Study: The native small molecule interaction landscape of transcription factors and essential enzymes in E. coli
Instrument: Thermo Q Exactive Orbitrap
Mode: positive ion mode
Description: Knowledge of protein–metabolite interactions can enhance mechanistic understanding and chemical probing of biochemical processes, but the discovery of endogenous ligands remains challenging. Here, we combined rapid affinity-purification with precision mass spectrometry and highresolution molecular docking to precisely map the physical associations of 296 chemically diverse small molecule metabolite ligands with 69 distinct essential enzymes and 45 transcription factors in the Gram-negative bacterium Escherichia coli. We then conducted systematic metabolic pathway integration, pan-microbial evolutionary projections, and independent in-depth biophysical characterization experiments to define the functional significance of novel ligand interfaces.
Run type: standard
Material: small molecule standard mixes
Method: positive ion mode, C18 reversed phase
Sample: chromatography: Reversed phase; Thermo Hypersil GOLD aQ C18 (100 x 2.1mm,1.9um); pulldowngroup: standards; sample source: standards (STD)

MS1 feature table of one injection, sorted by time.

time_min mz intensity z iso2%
7.45 536.165 5.5e5 1 30
7.60 226.951 6.4e5 - -
7.66 399.347 8.3e5 1 -
7.66 481.473 7.8e5 1 7
7.66 609.600 2.8e5 1 -
7.69 315.307 3.4e5 - -
7.69 299.294 2.9e5 1 -
7.71 641.303 9.9e6 1 5
7.71 646.258 3.6e6 1 5
7.74 625.381 2.0e6 1 9
7.74 510.311 4.3e5 1 -
7.76 550.217 4.6e6 1 29
7.76 555.172 4.0e5 1 34
7.76 533.191 3.9e5 1 33
7.76 647.363 3.4e5 1 -
7.76 619.526 2.7e5 1 -
7.79 610.184 9.9e5 1 33
7.84 660.308 5.3e6 1 5
7.84 682.290 2.7e6 1 5
7.84 760.232 2.9e5 1 -
7.86 970.613 5.4e5 1 18
7.86 427.378 3.4e5 - -
7.88 371.370 5.6e5 - -
8.03 365.321 5.6e5 1 -
8.08 509.504 7.4e6 1 6
8.08 531.486 2.1e6 1 7
8.10 684.203 4.4e5 1 45
8.12 624.236 1.8e6 1 41
8.17 669.334 7.1e6 1 6
8.17 674.289 2.8e6 1 6
8.25 343.339 4.8e7 1 3
8.25 329.323 8.3e6 1 2
8.25 328.339 5.8e5 - -
8.25 309.297 4.9e5 - -
8.25 304.299 4.7e5 - -
8.25 653.644 4.1e5 - -
8.27 311.312 1.1e6 1 -
8.27 692.522 2.6e5 - -
8.27 780.634 2.6e5 - -
8.29 663.453 1.7e8 1 11
